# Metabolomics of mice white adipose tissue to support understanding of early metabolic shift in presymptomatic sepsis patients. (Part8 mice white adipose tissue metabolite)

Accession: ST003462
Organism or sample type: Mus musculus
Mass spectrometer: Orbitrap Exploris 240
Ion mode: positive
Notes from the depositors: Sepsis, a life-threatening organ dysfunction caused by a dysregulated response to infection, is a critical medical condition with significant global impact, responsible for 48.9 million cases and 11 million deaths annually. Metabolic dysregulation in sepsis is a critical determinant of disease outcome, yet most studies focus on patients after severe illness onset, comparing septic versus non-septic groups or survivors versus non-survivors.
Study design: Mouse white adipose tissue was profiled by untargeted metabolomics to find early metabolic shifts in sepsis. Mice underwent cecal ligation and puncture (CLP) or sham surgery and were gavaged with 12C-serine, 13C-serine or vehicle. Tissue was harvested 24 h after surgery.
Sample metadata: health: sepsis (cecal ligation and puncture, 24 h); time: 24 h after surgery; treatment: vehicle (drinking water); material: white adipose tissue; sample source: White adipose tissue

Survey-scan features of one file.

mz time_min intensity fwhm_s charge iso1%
411.745 5.41 6.1e5 3 - -
474.267 5.41 5.6e5 3 - -
584.297 5.41 3.8e5 3 2 52
359.265 5.41 3.5e5 3 - -
423.233 5.41 3.2e5 3 - -
490.764 5.41 2.7e5 3 2 59
485.359 5.42 1.6e6 3 1 27
403.267 5.42 6.4e5 3 - -
407.229 5.42 2.0e5 6 - -
225.087 5.43 1.2e6 3 - -
144.066 5.43 8.3e5 3 - -
466.775 5.43 5.5e5 3 - -
467.741 5.43 5.2e5 3 2 53
393.249 5.43 4.7e5 3 - -
81.033 5.43 4.3e5 3 - -
437.207 5.43 4.2e5 3 - -
113.000 5.43 3.8e5 3 - -
391.896 5.43 3.7e5 3 - -
282.142 5.43 2.5e5 2 - -
372.703 5.43 2.3e5 3 - -
452.253 5.43 2.1e5 5 - -
428.748 5.43 1.9e5 3 - -
298.115 5.44 1.4e6 3 - -
309.161 5.44 1.2e6 3 2 26
337.080 5.44 7.9e5 3 - -
235.111 5.44 7.8e5 3 - -
627.825 5.44 3.7e5 3 2 47
388.255 5.44 2.7e5 2 - -
434.118 5.44 2.4e5 2 - -
354.106 5.44 2.3e5 3 - -
617.316 5.44 2.2e5 3 - -
241.118 5.44 2.2e5 4 - -
373.207 5.44 1.9e5 5 - -
457.762 5.46 1.3e6 3 2 50
443.279 5.46 8.5e5 3 2 40
116.071 5.46 8.1e5 4 - -
71.086 5.46 5.6e5 3 - -
318.202 5.46 5.6e5 4 - -
274.091 5.46 5.4e5 3 - -
106.049 5.46 3.6e5 3 - -
105.056 5.46 2.6e5 3 - -
343.099 5.46 2.3e5 3 - -
213.036 5.46 2.3e5 3 - -
330.185 5.47 1.8e6 3 2 40
281.113 5.47 1.8e6 3 - -
429.734 5.47 8.1e5 3 1 17
391.237 5.47 4.3e5 3 - -
338.171 5.47 3.5e5 3 - -
551.319 5.47 3.5e5 3 - -
138.128 5.47 3.1e5 4 - -
430.218 5.47 2.3e5 3 - -
659.362 5.47 2.1e5 3 - -
265.195 5.48 1.8e6 3 2 22
361.198 5.48 7.5e5 3 - -
806.635 5.48 5.6e5 4 3 94
529.382 5.48 5.0e5 3 - -
691.689 5.48 4.6e5 3 - -
806.801 5.48 4.6e5 4 3 74
522.651 5.48 4.3e5 3 3 78
691.832 5.48 4.2e5 4 - -
691.545 5.48 3.6e5 5 - -
386.186 5.48 2.5e5 3 - -
247.129 5.48 2.4e5 3 - -
692.117 5.48 2.0e5 3 - -
340.198 5.49 4.7e5 5 - -
344.193 5.49 1.9e5 3 - -
239.149 5.49 1.9e5 3 - -
393.225 5.50 1.1e6 3 - -
252.159 5.50 5.8e5 7 - -
401.287 5.50 5.4e5 3 - -
310.140 5.50 5.0e5 3 - -
613.378 5.50 4.7e5 4 3 68
634.374 5.50 4.2e5 3 - -
423.261 5.50 3.5e5 3 - -
161.092 5.50 2.8e5 2 - -
968.160 5.50 2.1e5 5 - -
316.223 5.50 1.9e5 3 - -
219.134 5.51 1.4e6 3 - -
744.438 5.51 8.3e5 3 2 85
274.140 5.51 8.2e5 3 - -
496.628 5.51 8.2e5 3 3 73
598.841 5.51 6.2e5 3 2 69
288.192 5.51 5.8e5 3 - -
133.061 5.51 5.5e5 3 - -
370.208 5.51 5.3e5 3 - -
433.751 5.51 4.6e5 3 - -
459.256 5.51 4.5e5 3 - -
296.122 5.51 4.2e5 3 - -
663.363 5.51 4.1e5 4 2 59
402.235 5.51 3.4e5 3 - -
685.144 5.51 3.2e5 3 - -
594.822 5.51 3.0e5 3 - -
472.274 5.51 2.8e5 3 - -
439.241 5.51 2.6e5 3 - -
967.960 5.51 2.6e5 3 - -
447.269 5.51 2.3e5 3 - -
758.108 5.51 2.2e5 2 - -
199.144 5.51 2.2e5 3 - -
663.032 5.51 1.9e5 3 - -
574.314 5.52 1.2e6 3 - -
664.172 5.52 1.2e6 3 1 25
274.061 5.52 1.1e6 3 - -
712.237 5.52 1.1e6 3 - -
137.087 5.52 9.2e5 3 - -
156.104 5.52 9.2e5 3 - -
746.435 5.52 9.0e5 3 - -
401.185 5.52 8.6e5 3 - -
347.265 5.52 8.4e5 3 - -
470.146 5.52 8.3e5 3 - -
573.306 5.52 7.9e5 3 - -
126.118 5.52 7.6e5 3 - -
685.644 5.52 5.9e5 3 - -
231.134 5.52 5.4e5 3 - -
138.093 5.52 5.4e5 3 - -
303.166 5.52 5.2e5 3 - -
685.394 5.52 4.9e5 3 2 65
175.134 5.52 4.8e5 3 - -
402.271 5.52 4.2e5 3 - -
582.012 5.52 4.0e5 3 3 162
547.303 5.52 3.8e5 4 - -
325.148 5.52 3.7e5 3 - -
362.192 5.52 3.3e5 3 - -
664.248 5.52 3.3e5 3 - -
396.176 5.52 2.9e5 3 - -
109.092 5.52 2.8e5 3 - -
290.171 5.52 2.5e5 3 - -
403.185 5.52 2.4e5 3 - -
474.256 5.52 2.1e5 3 - -
136.081 5.52 2.0e5 3 - -
485.188 5.53 1.3e6 3 - -
81.033 5.53 1.1e6 3 - -
232.154 5.53 9.7e5 3 - -
281.053 5.53 9.6e5 3 - -
117.055 5.53 9.1e5 3 - -
99.044 5.53 5.7e5 3 - -
359.228 5.53 4.3e5 4 - -
298.137 5.53 4.0e5 3 - -
295.181 5.53 3.3e5 3 - -
357.213 5.53 3.1e5 3 - -
187.108 5.53 2.6e5 4 - -
203.086 5.53 2.5e5 9 - -
318.166 5.53 2.4e5 4 - -
221.095 5.54 1.8e6 3 - -
360.214 5.54 9.2e5 3 2 49
171.113 5.55 1.1e6 3 - -
227.139 5.55 8.1e5 3 - -
251.106 5.55 5.9e5 3 - -
408.177 5.55 5.9e5 2 - -
276.155 5.55 5.5e5 3 - -
474.303 5.55 4.7e5 5 - -
331.197 5.55 3.9e5 3 - -
209.102 5.55 3.8e5 3 - -
403.231 5.55 3.2e5 2 - -
134.081 5.55 2.8e5 3 - -
268.127 5.55 2.7e5 4 - -
393.135 5.55 2.4e5 3 - -
601.346 5.55 2.3e5 3 2 108
437.749 5.55 2.1e5 3 - -
530.293 5.55 2.0e5 3 - -
421.256 5.57 1.1e6 3 - -
331.234 5.57 8.8e5 3 - -
638.971 5.57 8.6e5 3 3 87
418.266 5.57 7.6e5 3 - -
317.182 5.57 4.5e5 3 - -
575.845 5.57 3.6e5 3 - -
439.563 5.57 3.3e5 3 - -
301.169 5.57 3.1e5 3 - -
100.076 5.57 2.4e5 19 - -
167.083 5.57 2.2e5 3 - -
395.229 5.57 2.2e5 3 - -
404.230 5.57 2.2e5 3 - -
641.759 5.57 2.0e5 3 - -
604.331 5.58 1.4e6 3 3 89
131.049 5.58 1.2e6 3 - -
266.011 5.58 1.1e6 3 1 13
550.163 5.58 9.3e5 3 - -
538.298 5.58 8.5e5 3 - -
385.085 5.58 7.9e5 3 - -
322.687 5.58 7.8e5 4 - -
246.145 5.58 6.7e5 4 - -
658.841 5.58 6.6e5 3 2 80
797.379 5.58 6.4e5 3 - -
487.257 5.58 6.0e5 3 2 46
103.054 5.58 5.7e5 3 - -
623.673 5.58 4.2e5 3 - -
405.228 5.58 4.0e5 3 - -
714.236 5.58 4.0e5 3 - -
549.155 5.58 3.5e5 3 - -
514.338 5.58 3.2e5 3 3 62
304.187 5.58 3.0e5 3 - -
584.288 5.58 2.8e5 3 - -
107.049 5.58 2.5e5 3 - -
371.136 5.58 2.1e5 3 - -
351.203 5.58 2.0e5 3 - -
349.154 5.59 1.2e6 3 - -
329.224 5.59 9.9e5 3 2 37
479.225 5.59 7.0e5 3 - -
247.111 5.59 6.7e5 17 1 11
271.109 5.59 4.1e5 3 - -
775.246 5.59 3.8e5 3 - -
453.500 5.59 3.2e5 3 2 79
453.751 5.59 3.1e5 3 - -
776.048 5.59 2.8e5 4 - -
567.660 5.59 2.5e5 3 3 124
185.128 5.59 2.4e5 3 - -
969.306 5.59 2.2e5 3 - -
418.753 5.60 1.5e6 3 2 46
555.307 5.60 8.9e5 3 2 55
361.245 5.60 8.4e5 3 - -
413.602 5.60 7.6e5 3 3 59
524.265 5.60 7.3e5 3 2 56
775.647 5.60 6.0e5 4 - -
775.446 5.60 5.9e5 3 - -
150.058 5.60 4.9e5 3 - -
775.847 5.60 4.5e5 3 - -
304.150 5.60 4.1e5 3 - -
361.208 5.60 4.0e5 3 - -
384.772 5.60 3.5e5 3 2 49
393.250 5.60 3.3e5 3 - -
430.278 5.60 2.9e5 5 - -
473.308 5.60 2.3e5 3 - -
969.055 5.60 2.0e5 3 2 96
204.087 5.60 1.9e5 3 - -
337.193 5.61 5.3e5 3 - -
542.330 5.61 4.4e5 3 - -
300.217 5.61 4.0e5 2 - -
515.780 5.61 2.9e5 3 2 57
541.759 5.61 2.5e5 3 - -
221.170 5.61 2.2e5 3 - -
487.296 5.61 2.2e5 7 - -
487.324 5.61 2.2e5 3 - -
402.214 5.61 2.1e5 3 - -
574.633 5.61 2.1e5 3 3 75
359.104 5.62 1.8e6 3 1 13
288.192 5.62 1.0e6 3 1 12
380.709 5.62 8.5e5 3 2 35
401.748 5.62 8.0e5 3 2 32
242.150 5.62 6.7e5 3 - -
529.335 5.62 4.0e5 3 - -
451.266 5.62 3.9e5 3 - -
213.160 5.62 2.9e5 6 - -
265.171 5.62 2.9e5 3 - -
345.225 5.62 2.8e5 3 - -
369.568 5.62 2.5e5 3 - -
222.149 5.62 2.0e5 3 - -
485.359 5.63 1.8e6 3 1 28
302.219 5.63 1.2e6 3 - -
283.129 5.63 9.8e5 3 - -
801.251 5.63 4.6e5 3 - -
339.693 5.63 3.8e5 3 2 36
801.050 5.63 3.1e5 4 - -
801.452 5.63 2.9e5 4 - -
517.767 5.63 2.3e5 3 - -
366.700 5.63 2.0e5 3 - -
316.212 5.64 1.0e6 3 - -
290.171 5.64 9.2e5 3 - -
512.289 5.64 4.1e5 3 3 84
785.648 5.64 3.7e5 3 - -
785.847 5.64 3.2e5 3 - -
494.766 5.64 2.6e5 4 - -
550.788 5.64 2.4e5 3 2 39
785.245 5.64 2.4e5 3 1 30
530.264 5.64 2.4e5 3 2 61
157.133 5.64 2.1e5 3 - -
786.049 5.64 2.0e5 3 - -
473.280 5.64 2.0e5 3 - -
801.654 5.64 2.0e5 5 - -
225.121 5.64 2.0e5 3 - -
472.240 5.65 1.5e6 3 1 21
275.100 5.65 8.3e5 3 - -
136.076 5.65 6.3e5 3 - -
399.266 5.65 5.0e5 3 2 40
374.203 5.65 3.9e5 3 - -
628.010 5.65 2.4e5 3 3 117
673.676 5.65 2.3e5 3 - -
332.182 5.65 2.2e5 3 - -
478.782 5.65 2.2e5 3 - -
357.735 5.65 2.1e5 3 - -
663.673 5.65 2.0e5 3 - -
396.186 5.65 1.9e5 3 - -
315.706 5.66 1.0e6 3 - -
331.234 5.66 7.9e5 3 - -
359.229 5.66 7.7e5 3 - -
785.450 5.66 7.1e5 3 - -
417.246 5.66 6.1e5 3 1 20
533.646 5.66 6.0e5 3 3 72
483.772 5.66 6.0e5 3 2 47
637.821 5.66 4.9e5 3 2 66
785.286 5.66 4.7e5 4 3 96
359.213 5.66 3.8e5 3 - -
785.787 5.66 3.7e5 3 - -
425.550 5.66 3.3e5 2 - -
471.260 5.66 3.1e5 3 - -
571.988 5.66 2.7e5 2 - -
465.743 5.66 2.7e5 3 2 39
366.213 5.66 2.7e5 7 - -
318.202 5.66 2.5e5 3 - -
542.837 5.66 2.4e5 3 2 58
942.341 5.66 2.2e5 3 - -
89.060 5.68 1.2e6 3 - -
133.086 5.68 1.2e6 3 - -
286.176 5.68 9.0e5 3 - -
217.105 5.68 7.4e5 3 - -
319.140 5.68 6.4e5 3 - -
304.187 5.68 4.6e5 3 - -
177.112 5.68 4.3e5 3 - -
303.132 5.68 3.9e5 3 - -
151.096 5.68 3.3e5 11 - -
673.533 5.68 3.2e5 3 - -
673.247 5.68 3.2e5 3 - -
379.209 5.68 2.7e5 3 - -
107.070 5.68 2.7e5 4 - -
673.390 5.68 2.6e5 4 - -
182.081 5.68 2.3e5 3 - -
409.221 5.68 2.1e5 3 - -
346.197 5.68 2.1e5 3 - -
383.229 5.68 2.0e5 4 - -
549.781 5.68 1.9e5 2 2 78
241.116 5.69 1.1e6 3 - -
265.645 5.69 9.7e5 3 2 25
189.123 5.69 8.2e5 3 - -
359.240 5.69 7.9e5 3 - -
401.287 5.69 7.5e5 3 - -
132.102 5.69 5.7e5 6 - -
292.133 5.69 4.7e5 3 - -
274.176 5.69 4.5e5 3 - -
201.123 5.69 4.4e5 5 - -
173.128 5.69 4.0e5 3 - -
143.118 5.69 4.0e5 3 - -
464.770 5.69 3.7e5 3 2 57
331.198 5.69 3.1e5 4 - -
501.315 5.69 2.9e5 3 - -
389.251 5.69 2.9e5 3 - -
354.166 5.69 2.4e5 3 - -
530.285 5.69 2.2e5 3 - -
459.293 5.69 2.2e5 3 - -
241.215 5.69 2.0e5 3 - -
494.262 5.70 9.7e5 5 1 19
324.155 5.70 9.3e5 3 1 17
494.746 5.70 7.2e5 3 2 59
377.146 5.70 5.3e5 3 - -
627.857 5.70 4.7e5 3 2 60
592.838 5.70 4.3e5 3 2 59
402.235 5.70 3.9e5 3 - -
137.046 5.70 3.7e5 3 - -
514.262 5.70 3.3e5 3 - -
251.078 5.70 2.9e5 3 - -
636.865 5.70 2.4e5 3 2 62
345.213 5.70 2.3e5 3 - -
362.192 5.70 2.2e5 4 - -
395.561 5.71 1.4e6 3 3 55
402.271 5.71 1.2e6 3 1 24
418.907 5.71 1.0e6 3 3 60
437.250 5.71 9.9e5 3 1 23
347.680 5.71 4.7e5 3 - -
480.714 5.71 3.4e5 3 - -
575.572 5.71 3.2e5 3 - -
694.352 5.71 3.1e5 3 - -
766.759 5.71 2.9e5 3 3 133
604.330 5.71 2.9e5 3 - -
575.322 5.71 2.8e5 2 - -
487.756 5.71 2.5e5 3 - -
459.257 5.71 2.1e5 3 - -
613.998 5.71 1.9e5 3 3 77
664.154 5.72 4.7e5 3 - -
334.197 5.72 3.9e5 3 - -
531.524 5.72 2.6e5 3 - -
365.218 5.72 2.4e5 8 - -
473.746 5.72 2.3e5 3 - -
233.150 5.73 1.6e6 3 1 11
444.240 5.73 1.1e6 3 2 49
72.081 5.73 6.8e5 3 - -
382.161 5.73 4.9e5 3 - -
225.121 5.73 4.6e5 3 - -
348.177 5.73 3.8e5 3 - -
379.234 5.73 3.7e5 3 - -
663.903 5.73 3.4e5 3 2 103
306.197 5.73 2.9e5 3 - -
104.071 5.73 2.6e5 3 - -
546.793 5.73 2.2e5 3 2 67
387.717 5.73 2.0e5 3 2 74
298.187 5.73 1.9e5 3 - -
268.127 5.74 1.2e6 3 - -
229.118 5.74 1.1e6 3 1 10
330.202 5.74 1.1e6 3 - -
340.198 5.74 5.8e5 3 - -
343.531 5.74 5.2e5 3 3 67
228.134 5.74 5.0e5 3 - -
317.182 5.74 3.2e5 3 - -
212.092 5.74 3.0e5 3 - -
321.882 5.74 2.9e5 3 - -
505.226 5.74 2.3e5 3 - -
339.164 5.74 2.1e5 3 - -
641.350 5.74 2.0e5 3 - -
395.229 5.74 2.0e5 3 - -
349.154 5.74 1.9e5 3 - -
380.193 5.75 1.7e6 3 2 41
384.772 5.75 1.7e6 3 2 50
373.281 5.75 1.5e6 3 1 20
406.201 5.75 8.3e5 3 2 40
